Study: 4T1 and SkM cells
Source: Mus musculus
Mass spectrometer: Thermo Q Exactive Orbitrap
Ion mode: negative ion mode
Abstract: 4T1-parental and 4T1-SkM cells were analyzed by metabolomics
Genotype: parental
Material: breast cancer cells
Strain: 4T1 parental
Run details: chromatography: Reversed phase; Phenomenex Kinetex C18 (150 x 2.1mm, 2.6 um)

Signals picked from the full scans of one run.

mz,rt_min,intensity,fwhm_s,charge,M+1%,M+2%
439.721,0.64,3.0e5,2,-,-,-
497.679,0.64,2.6e5,2,-,-,-
469.699,0.64,2.4e5,2,-,-,-
498.679,0.64,2.1e5,2,-,-,-
284.916,0.64,1.7e5,2,-,-,-
409.744,0.64,1.4e5,1,-,-,-
467.702,0.64,1.3e5,2,-,-,-
528.656,0.64,4.3e5,2,1,29,66
446.719,0.64,2.4e5,2,-,-,-
506.674,0.64,2.3e5,2,-,-,-
499.677,0.64,2.2e5,2,1,47,-
448.716,0.64,2.1e5,2,-,-,-
440.720,0.64,2.0e5,2,-,-,-
556.637,0.64,2.0e5,2,-,-,-
557.635,0.64,2.0e5,2,-,-,-
441.718,0.64,2.0e5,2,1,46,-
555.638,0.64,1.8e5,2,-,-,-
632.562,0.64,1.0e5,1,-,-,-
558.595,0.65,5.7e5,2,-,-,-
586.615,0.65,3.6e5,2,-,-,-
485.667,0.65,3.3e5,2,-,-,-
515.645,0.65,3.1e5,1,-,-,-
486.665,0.65,2.7e5,2,-,-,-
545.623,0.65,2.5e5,1,-,-,-
426.709,0.65,2.3e5,1,-,-,-
516.641,0.65,2.3e5,1,1,52,-
513.647,0.65,2.3e5,1,-,-,-
487.664,0.65,2.2e5,1,-,-,-
678.505,0.65,1.9e5,1,-,-,-
646.571,0.65,1.9e5,2,-,-,-
702.533,0.65,1.5e5,1,-,-,-
575.601,0.65,1.5e5,1,-,-,-
571.606,0.65,1.4e5,1,-,-,-
455.689,0.65,1.3e5,2,-,-,-
719.497,0.65,1.2e5,1,-,-,-
472.656,0.65,1.1e5,1,-,-,-
633.558,0.65,1.0e5,1,-,-,-
92.927,0.65,6.4e7,2,-,-,-
94.924,0.65,4.2e7,2,-,-,-
268.801,0.65,1.2e7,2,-,-,-
270.798,0.65,7.3e6,2,-,-,-
96.921,0.65,7.1e6,2,-,-,-
266.804,0.65,6.7e6,2,-,-,-
150.886,0.65,6.6e6,2,-,-,-
152.883,0.65,6.2e6,2,-,-,-
278.830,0.65,4.8e6,2,-,-,-
210.842,0.65,4.3e6,2,-,-,-
276.833,0.65,3.9e6,2,-,-,-
208.845,0.65,3.3e6,2,-,-,-
326.760,0.65,3.0e6,2,-,-,-
280.827,0.65,2.4e6,2,-,-,-
328.757,0.65,2.3e6,2,-,-,-
272.795,0.65,2.3e6,2,-,-,-
154.880,0.65,2.1e6,2,-,-,-
212.839,0.65,2.0e6,2,-,-,-
234.869,0.65,1.7e6,2,-,-,-
336.789,0.65,1.6e6,2,-,-,-
324.763,0.65,1.5e6,2,-,-,-
384.719,0.65,1.5e6,2,-,-,-
386.716,0.65,1.4e6,2,-,-,-
444.674,0.65,1.3e6,2,-,-,-
502.633,0.65,1.3e6,2,1,18,65
442.677,0.65,1.1e6,2,-,-,-
338.785,0.65,1.0e6,2,-,-,-
560.592,0.65,9.8e5,2,-,-,-
236.866,0.65,9.8e5,2,-,-,-
334.792,0.65,9.8e5,2,-,-,-
330.754,0.65,9.6e5,2,-,-,-
562.589,0.65,8.2e5,2,-,-,-
388.713,0.65,8.0e5,2,-,-,-
394.747,0.65,8.0e5,2,-,-,-
446.671,0.65,8.0e5,2,-,-,-
292.828,0.65,7.8e5,2,-,-,-
352.783,0.65,7.7e5,2,-,-,-
500.636,0.65,7.6e5,2,1,33,-
80.973,0.65,7.6e5,3,-,-,-
452.706,0.65,7.4e5,1,-,-,-
410.742,0.65,7.3e5,2,-,-,-
454.703,0.65,6.9e5,2,-,-,-
294.825,0.65,6.7e5,2,-,-,-
292.846,0.65,6.6e5,2,-,-,-
350.786,0.65,6.6e5,2,-,-,-
382.721,0.65,6.3e5,2,-,-,-
396.744,0.65,6.1e5,2,-,-,-
468.701,0.65,6.1e5,2,-,-,-
284.775,0.65,6.0e5,1,-,-,-
108.901,0.65,5.9e5,2,-,-,-
222.915,0.65,5.9e5,3,-,-,-
390.757,0.65,5.7e5,2,-,-,-
290.849,0.65,5.6e5,2,-,-,-
412.739,0.65,5.3e5,2,-,-,-
470.697,0.65,5.0e5,2,-,-,-
570.621,0.65,4.6e5,1,-,-,-
512.663,0.65,4.6e5,1,-,-,-
214.836,0.65,4.6e5,2,-,-,-
392.751,0.65,4.5e5,2,-,-,-
526.659,0.65,4.4e5,2,-,-,-
408.745,0.65,4.4e5,2,-,-,-
510.665,0.65,4.3e5,1,-,-,-
286.772,0.65,4.2e5,1,-,-,-
506.627,0.65,4.1e5,2,-,-,-
274.792,0.65,4.0e5,2,-,-,-
564.586,0.65,3.9e5,2,-,-,-
354.780,0.65,3.8e5,2,-,-,-
440.680,0.65,3.7e5,2,-,-,-
620.547,0.65,3.7e5,1,-,-,-
644.574,0.65,3.6e5,2,-,-,-
568.623,0.65,3.6e5,1,-,-,-
82.970,0.65,3.5e5,3,-,-,-
618.550,0.65,3.5e5,1,-,-,-
110.898,0.65,3.5e5,2,-,-,-
448.668,0.65,3.5e5,2,-,-,-
340.782,0.65,3.4e5,2,-,-,-
450.710,0.65,3.4e5,2,-,-,-
464.732,0.65,3.4e5,2,-,-,-
282.778,0.65,3.3e5,2,-,-,-
584.618,0.65,3.2e5,2,-,-,-
294.804,0.65,3.2e5,2,-,-,-
794.424,0.65,3.2e5,2,-,-,-
520.693,0.65,3.2e5,2,-,-,-
544.624,0.65,3.1e5,1,-,-,-
456.700,0.65,3.1e5,1,-,-,-
350.803,0.65,3.0e5,1,-,-,-
342.734,0.65,3.0e5,1,-,-,-
543.625,0.65,2.9e5,1,-,-,-
398.729,0.65,2.8e5,2,-,-,-
572.618,0.65,2.8e5,1,-,-,-
234.887,0.65,2.8e5,2,-,-,-
588.612,0.65,2.7e5,2,-,-,-
296.822,0.65,2.6e5,2,-,-,-
390.710,0.65,2.6e5,2,-,-,-
508.669,0.65,2.6e5,2,-,-,-
282.871,0.65,2.5e5,2,-,-,-
573.604,0.65,2.5e5,1,-,-,-
466.704,0.65,2.4e5,2,-,-,-
414.736,0.65,2.4e5,2,-,-,-
504.678,0.65,2.4e5,2,-,-,-
792.426,0.65,2.4e5,1,-,-,-
398.741,0.65,2.4e5,2,-,-,-
427.708,0.65,2.4e5,1,-,-,-
514.660,0.65,2.4e5,1,-,-,-
582.645,0.65,2.3e5,1,-,-,-
460.738,0.65,2.3e5,2,-,-,-
602.584,0.65,2.3e5,2,-,-,-
796.420,0.65,2.3e5,2,-,-,-
379.742,0.65,2.3e5,2,-,-,-
484.668,0.65,2.3e5,2,-,-,-
380.740,0.65,2.3e5,2,-,-,-
292.807,0.65,2.2e5,2,-,-,-
340.830,0.65,2.2e5,2,-,-,-
399.727,0.65,2.2e5,1,-,-,-
332.751,0.65,2.2e5,2,-,-,-
338.833,0.65,2.2e5,2,-,-,-
498.639,0.65,2.2e5,2,-,-,-
224.912,0.65,2.1e5,3,-,-,-
472.694,0.65,2.1e5,2,-,-,-
576.566,0.65,2.1e5,1,-,-,-
642.577,0.65,2.1e5,2,1,43,-
478.729,0.65,2.0e5,2,-,-,-
408.722,0.65,2.0e5,2,-,-,-
468.679,0.65,2.0e5,1,-,-,-
622.544,0.65,2.0e5,1,-,-,-
601.584,0.65,1.9e5,1,-,-,-
344.731,0.65,1.9e5,2,-,-,-
352.762,0.65,1.9e5,1,-,-,-
518.607,0.65,1.8e5,1,-,-,-
402.690,0.65,1.8e5,2,-,-,-
603.582,0.65,1.8e5,1,-,-,-
578.563,0.65,1.8e5,1,-,-,-
438.723,0.65,1.8e5,2,-,-,-
566.627,0.65,1.8e5,2,-,-,-
381.739,0.65,1.7e5,1,-,-,-
628.579,0.65,1.7e5,1,-,-,-
410.721,0.65,1.7e5,1,-,-,-
400.692,0.65,1.7e5,2,-,-,-
457.686,0.65,1.7e5,2,-,-,-
226.816,0.65,1.6e5,1,-,-,-
556.597,0.65,1.6e5,1,-,-,-
616.552,0.65,1.6e5,1,-,-,-
460.649,0.65,1.6e5,2,-,-,-
604.581,0.65,1.6e5,1,1,62,-
631.562,0.65,1.6e5,1,-,-,-
476.733,0.65,1.6e5,2,-,-,-
566.583,0.65,1.5e5,1,-,-,-
589.571,0.65,1.5e5,1,-,-,-
762.488,0.65,1.5e5,1,-,-,-
478.748,0.65,1.5e5,1,-,-,-
524.663,0.65,1.5e5,1,-,-,-
458.652,0.65,1.5e5,1,-,-,-
558.633,0.65,1.4e5,2,-,-,-
676.509,0.65,1.4e5,1,-,-,-
378.743,0.65,1.4e5,1,-,-,-
520.604,0.65,1.4e5,1,-,-,-
350.764,0.65,1.4e5,2,-,-,-
516.611,0.65,1.4e5,1,-,-,-
396.732,0.65,1.4e5,1,-,-,-
591.568,0.65,1.4e5,1,-,-,-
582.621,0.65,1.4e5,1,-,-,-
581.590,0.65,1.3e5,1,-,-,-
473.653,0.65,1.3e5,1,-,-,-
